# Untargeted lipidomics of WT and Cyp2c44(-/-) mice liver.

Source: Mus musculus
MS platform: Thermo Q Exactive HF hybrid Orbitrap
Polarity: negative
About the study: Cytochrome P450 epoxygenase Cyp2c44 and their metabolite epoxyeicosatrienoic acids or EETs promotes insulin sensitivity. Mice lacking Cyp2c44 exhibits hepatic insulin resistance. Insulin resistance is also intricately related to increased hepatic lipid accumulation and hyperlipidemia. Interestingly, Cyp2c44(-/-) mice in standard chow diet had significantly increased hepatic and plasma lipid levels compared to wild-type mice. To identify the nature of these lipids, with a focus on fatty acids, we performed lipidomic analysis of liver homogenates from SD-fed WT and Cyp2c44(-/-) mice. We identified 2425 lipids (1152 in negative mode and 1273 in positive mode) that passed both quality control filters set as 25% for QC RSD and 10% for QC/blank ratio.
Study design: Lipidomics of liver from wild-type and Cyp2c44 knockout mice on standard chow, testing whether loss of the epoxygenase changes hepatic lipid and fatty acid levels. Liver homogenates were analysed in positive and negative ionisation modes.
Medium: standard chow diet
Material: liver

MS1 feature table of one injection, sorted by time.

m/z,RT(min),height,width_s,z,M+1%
803.787,9.47,9.8e5,6,1,53
1521.982,9.47,6.0e5,3,1,93
805.763,9.47,5.8e5,5,1,70
916.702,9.47,4.6e5,3,1,66
757.744,9.47,3.9e5,5,1,56
722.973,9.47,3.7e5,7,-,-
748.485,9.47,3.3e5,3,2,66
850.561,9.47,2.9e5,8,-,-
664.627,9.47,2.2e5,6,-,-
638.610,9.47,1.3e5,8,-,-
832.606,9.47,1.2e5,13,-,-
768.549,9.47,1.1e5,7,-,-
859.850,9.49,8.4e5,5,1,57
1434.956,9.49,6.3e5,4,-,-
775.791,9.49,5.3e5,4,1,56
857.834,9.49,5.1e5,5,1,68
786.637,9.49,4.6e5,5,-,-
889.862,9.49,4.5e5,5,1,60
745.745,9.49,4.3e5,8,1,64
929.894,9.49,2.6e5,10,1,73
915.876,9.49,2.6e5,6,1,63
735.479,9.49,2.5e5,4,2,95
931.866,9.49,2.3e5,7,-,-
901.859,9.49,2.3e5,13,1,74
788.524,9.49,1.6e5,5,-,-
946.891,9.49,1.4e5,5,-,-
621.621,9.49,1.4e5,4,-,-
231.932,9.49,1.3e5,8,-,-
955.907,9.49,1.3e5,6,-,-
973.915,9.49,1.3e5,6,-,-
1317.246,9.50,1.3e6,4,-,-
773.776,9.50,1.0e6,4,1,51
634.611,9.50,7.2e5,5,-,-
748.609,9.50,5.5e5,5,-,-
875.844,9.50,4.4e5,5,1,64
871.850,9.50,4.3e5,5,1,57
678.641,9.50,3.9e5,4,-,-
1369.917,9.50,3.2e5,4,-,-
829.652,9.50,1.6e5,5,-,-
885.868,9.50,1.4e5,5,-,-
1057.803,9.50,1.1e5,7,-,-
710.471,9.52,4.2e5,5,-,-
1042.292,9.52,3.1e5,4,-,-
887.725,9.52,2.5e5,7,1,57
361.991,9.55,4.2e5,6,-,-
1447.754,9.55,4.1e5,6,1,82
1448.180,9.55,3.9e5,6,1,86
362.242,9.55,3.6e5,6,-,-
362.006,9.55,2.2e5,6,-,-
362.257,9.55,1.8e5,6,-,-
736.487,9.57,4.2e5,5,2,84
1499.991,9.59,1.4e6,5,1,73
683.640,9.59,5.0e5,3,-,-
1049.302,9.59,4.8e5,5,1,48
720.650,9.59,4.4e5,5,1,41
652.624,9.59,1.9e5,5,1,60
726.665,9.59,1.9e5,5,-,-
1524.995,9.59,1.6e5,3,1,85
1435.968,9.60,1.1e6,5,1,96
648.626,9.60,1.1e6,5,-,-
684.608,9.60,1.0e6,5,1,48
831.818,9.60,8.9e5,5,1,60
762.623,9.60,7.8e5,5,-,-
847.810,9.60,5.9e5,8,1,65
845.835,9.60,5.4e5,5,1,78
773.775,9.60,3.7e5,5,1,46
300.964,9.60,3.4e5,7,-,-
799.791,9.60,3.0e5,5,1,45
1049.804,9.60,3.0e5,6,2,78
1409.953,9.60,2.9e5,8,1,80
1461.975,9.60,2.2e5,5,1,106
929.889,9.60,2.1e5,7,1,69
635.634,9.60,2.0e5,6,-,-
915.876,9.60,1.7e5,3,-,-
698.612,9.60,1.6e5,3,-,-
945.883,9.60,1.3e5,5,-,-
932.911,9.60,1.3e5,7,-,-
666.641,9.62,3.2e5,6,1,51
787.791,9.62,3.0e5,7,1,59
899.880,9.62,2.9e5,7,1,72
711.478,9.62,2.5e5,7,2,133
917.889,9.62,1.9e5,7,1,72
1371.932,9.62,1.5e5,8,1,99
945.927,9.62,1.1e5,6,-,-
943.902,9.62,1.1e5,8,1,63
815.823,9.64,4.9e5,6,1,59
737.494,9.64,3.9e5,7,2,116
362.495,9.64,3.5e5,6,2,40
1449.766,9.64,3.2e5,8,1,87
362.746,9.64,2.9e5,5,-,-
362.510,9.64,1.8e5,6,-,-
362.761,9.64,1.5e5,5,-,-
857.835,9.64,1.5e5,8,1,72
1449.702,9.64,1.2e5,10,2,251
1502.008,9.66,5.8e5,10,1,80
915.914,9.66,5.7e5,5,1,61
901.898,9.66,5.7e5,7,1,65
913.897,9.66,5.2e5,5,1,67
971.940,9.66,3.1e5,9,1,67
957.924,9.66,1.7e5,9,-,-
649.652,9.66,1.7e5,8,1,59
987.933,9.66,1.3e5,9,-,-
873.867,9.68,1.0e6,5,1,66
1437.984,9.68,9.1e5,5,1,87
1463.998,9.68,6.6e5,6,1,92
1411.968,9.68,4.5e5,5,1,88
691.698,9.68,3.1e5,10,1,46
677.682,9.68,3.0e5,9,1,46
829.840,9.68,2.4e5,8,1,63
577.593,9.68,2.3e5,9,1,46
591.609,9.68,1.5e5,10,1,49
791.545,9.68,1.3e5,17,-,-
927.913,9.68,1.3e5,6,1,86
663.667,9.68,1.1e5,12,1,61
680.657,9.71,3.2e5,5,1,42
767.544,9.71,1.3e5,22,-,-
725.997,9.73,4.9e5,6,-,-
841.840,9.73,1.5e5,6,1,56
887.883,9.73,1.4e5,9,1,66
1201.868,9.73,1.3e5,5,2,81
1189.866,9.73,1.2e5,4,-,-
1399.967,9.75,1.2e6,5,1,86
722.668,9.75,4.5e5,6,1,50
889.859,9.75,2.9e5,6,1,63
1504.024,9.75,2.7e5,12,1,94
1373.950,9.75,1.7e5,5,1,62
941.930,9.75,1.6e5,10,1,70
959.936,9.75,1.2e5,6,1,67
363.250,9.75,1.1e5,8,-,-
943.946,9.77,2.7e5,6,1,65
857.872,9.77,2.7e5,5,1,69
957.962,9.77,2.1e5,5,1,68
955.945,9.77,2.0e5,5,-,-
762.509,9.79,4.1e5,17,1,49
1466.014,9.79,3.2e5,4,1,88
802.562,9.79,3.2e5,22,1,46
915.914,9.79,3.1e5,6,1,69
1441.003,9.79,2.6e5,5,1,48
1413.983,9.79,2.4e5,5,1,79
619.640,9.79,2.2e5,9,1,42
633.656,9.79,1.8e5,10,1,45
826.561,9.79,1.6e5,22,1,52
820.743,9.79,1.3e5,5,-,-
788.523,9.79,1.1e5,21,1,50
1428.999,9.83,9.9e5,10,1,48
713.495,9.83,4.0e5,6,2,80
726.501,9.83,2.4e5,14,2,89
739.510,9.83,1.4e5,11,2,80
973.752,9.83,1.1e5,4,-,-
1401.981,9.85,5.3e5,6,1,81
885.902,9.85,3.1e5,6,1,67
947.736,9.85,3.0e5,5,1,63
700.487,9.85,1.8e5,5,2,81
1164.864,9.85,1.2e5,5,1,107
405.302,9.89,1.5e5,25,1,27
1002.851,9.91,5.5e5,4,1,74
1403.996,9.91,5.0e5,5,1,85
661.687,9.91,1.7e5,4,1,51
957.961,9.91,1.4e5,4,-,-
976.835,9.94,3.6e5,4,1,70
701.495,9.94,2.1e5,4,2,79
1095.906,9.97,1.8e5,5,1,70
990.851,10.00,2.1e5,5,1,68
1069.891,10.00,1.9e5,5,1,64
928.836,10.01,4.8e5,4,1,65
902.820,10.01,3.6e5,4,1,59
954.851,10.01,2.4e5,4,1,72
675.703,10.01,1.4e5,5,1,46
1004.866,10.05,3.5e5,5,1,68
1123.938,10.07,1.4e5,6,1,70
901.752,10.08,2.2e5,5,1,61
1097.922,10.11,3.2e5,5,1,72
956.866,10.12,7.3e5,4,1,68
703.734,10.12,2.1e5,4,1,49
717.750,10.12,1.5e5,4,1,51
904.836,10.13,1.1e6,3,1,65
1111.938,10.13,1.2e5,3,1,80
944.866,10.18,1.4e5,6,1,67
918.851,10.19,3.3e5,6,1,70
903.768,10.19,1.6e5,5,1,69
1125.954,10.22,1.2e5,6,1,74
958.882,10.23,7.8e5,4,1,65
1486.168,10.23,2.4e5,4,1,110
745.782,10.23,1.9e5,6,1,55
759.797,10.23,1.3e5,7,1,58
946.882,10.29,1.3e5,8,1,67
1554.230,10.32,2.2e5,6,1,112
960.898,10.34,3.3e5,5,1,70
787.829,10.34,1.9e5,10,1,62
801.844,10.36,1.4e5,10,1,57
214.970,10.45,3.2e5,67,-,-
829.876,10.47,1.5e5,12,1,60
843.892,10.49,1.2e5,8,1,58
871.923,10.55,1.4e5,11,1,67
762.510,11.02,1.4e6,87,1,46
802.562,11.02,1.2e6,77,1,45
885.552,11.02,8.6e5,79,1,52
766.541,11.02,8.4e5,90,1,44
850.562,11.02,8.4e5,72,1,54
790.541,11.02,7.6e5,90,1,49
804.577,11.02,7.5e5,77,1,41
826.562,11.02,6.0e5,79,1,52
830.593,11.02,5.3e5,81,1,49
788.525,11.02,3.7e5,87,1,47
854.593,11.02,3.7e5,79,1,55
738.510,11.02,3.2e5,87,1,43
828.576,11.02,2.8e5,86,1,43
742.541,11.02,2.4e5,89,1,43
878.593,11.02,2.4e5,77,1,47
714.509,11.02,2.2e5,81,1,41
740.524,11.02,1.4e5,85,1,38
831.662,11.02,1.2e5,101,1,53
857.677,11.02,1.1e5,67,1,60
283.192,11.82,2.7e5,104,-,-
201.803,11.82,1.8e5,81,-,-
243.088,12.01,1.1e5,171,-,-
231.932,12.03,5.3e5,101,-,-
245.103,12.03,2.7e5,132,1,12
273.099,12.03,2.7e5,147,1,15
255.088,12.05,1.2e5,155,-,-
248.975,12.10,1.9e5,14,1,19
306.920,12.16,2.3e5,10,-,-
374.908,12.16,1.9e5,10,-,-
238.932,12.16,1.7e5,10,-,-
510.882,12.16,1.3e5,9,-,-
442.895,12.18,1.6e5,9,3,49
452.924,12.20,1.2e6,7,1,8
520.911,12.20,8.6e5,7,1,10
332.923,12.20,7.8e5,7,-,-
400.910,12.20,7.6e5,7,-,-
468.897,12.20,7.3e5,7,-,-
536.885,12.20,6.3e5,7,-,-
588.898,12.20,6.2e5,7,1,9
264.935,12.20,5.2e5,7,-,-
604.872,12.20,4.6e5,7,-,-
672.860,12.20,3.7e5,7,-,-
656.886,12.20,3.6e5,7,-,-
740.848,12.20,3.4e5,5,-,-
724.874,12.20,2.8e5,6,-,-
808.836,12.20,2.1e5,6,-,-
484.872,12.20,2.0e5,6,-,-
552.859,12.20,1.9e5,6,-,-
620.846,12.20,1.7e5,7,-,-
416.884,12.20,1.7e5,6,3,82
688.834,12.20,1.6e5,7,-,-
792.862,12.20,1.5e5,7,-,-
876.823,12.20,1.3e5,5,-,-
756.822,12.20,1.2e5,6,-,-
824.810,12.20,1.1e5,5,-,-
348.897,12.20,1.1e5,7,-,-
259.119,12.22,3.0e5,155,1,14
273.135,12.22,2.6e5,165,1,16
403.198,12.22,2.4e5,29,1,22
361.152,12.22,2.4e5,29,1,18
287.114,12.22,2.2e5,120,-,-
419.194,12.22,2.2e5,23,1,21
303.110,12.22,2.0e5,128,-,-
359.172,12.22,1.9e5,101,1,17
461.241,12.22,1.8e5,15,1,25
315.146,12.22,1.7e5,153,-,-
301.130,12.22,1.7e5,159,-,-
373.188,12.22,1.6e5,40,-,-
317.161,12.22,1.6e5,120,-,-
333.120,12.22,1.5e5,26,-,-
475.219,12.22,1.5e5,22,-,-
459.225,12.22,1.5e5,22,-,-
391.199,12.22,1.5e5,20,-,-
401.183,12.22,1.4e5,47,-,-
347.136,12.22,1.4e5,30,-,-
387.167,12.22,1.3e5,80,-,-
275.114,12.22,1.3e5,133,-,-
415.199,12.22,1.3e5,29,-,-
505.267,12.22,1.3e5,14,-,-
357.157,12.22,1.2e5,107,-,-
461.204,12.22,1.2e5,17,-,-
405.178,12.22,1.2e5,22,-,-
433.245,12.22,1.1e5,15,-,-
333.157,12.22,1.1e5,122,-,-
449.204,12.22,1.1e5,17,-,-
331.177,12.22,1.1e5,118,-,-
375.167,12.25,2.4e5,33,1,19
329.162,12.25,2.1e5,93,-,-
387.204,12.25,2.1e5,21,1,19
477.235,12.25,1.9e5,17,1,24
389.183,12.25,1.8e5,32,1,20
431.230,12.25,1.5e5,19,1,27
375.204,12.25,1.5e5,19,-,-
447.225,12.25,1.5e5,22,1,23
377.274,12.25,1.4e5,6,-,-
373.152,12.25,1.4e5,82,-,-
447.188,12.25,1.3e5,27,-,-
435.189,12.25,1.3e5,19,-,-
403.162,12.25,1.3e5,34,-,-
419.230,12.25,1.2e5,17,-,-
275.151,12.25,1.2e5,38,-,-
489.271,12.25,1.2e5,15,-,-
213.039,12.25,1.1e5,18,-,-
317.125,12.27,3.4e5,160,1,17
834.531,12.27,3.2e5,13,1,51
231.088,12.27,3.1e5,116,-,-
289.130,12.27,2.4e5,178,1,17
331.141,12.27,2.2e5,126,-,-
810.531,12.27,1.8e5,13,1,46
242.944,12.27,1.7e5,19,-,-
433.209,12.27,1.7e5,23,-,-
431.193,12.27,1.5e5,30,-,-
299.115,12.27,1.5e5,170,-,-
417.178,12.27,1.5e5,35,-,-
391.163,12.27,1.4e5,24,-,-
283.119,12.27,1.4e5,165,-,-
445.245,12.27,1.3e5,18,-,-
533.261,12.27,1.2e5,15,-,-
445.209,12.27,1.2e5,27,-,-
347.172,12.27,1.2e5,134,-,-
345.157,12.29,2.5e5,124,-,-
343.141,12.29,1.3e5,118,-,-
291.034,12.55,1.6e5,130,-,-
443.155,12.61,1.3e5,135,-,-
501.197,12.61,1.3e5,138,-,-
401.107,12.61,1.1e5,130,-,-
487.181,12.78,1.1e5,139,1,23
200.120,13.50,1.2e5,108,-,-
225.013,14.33,1.9e5,117,-,-
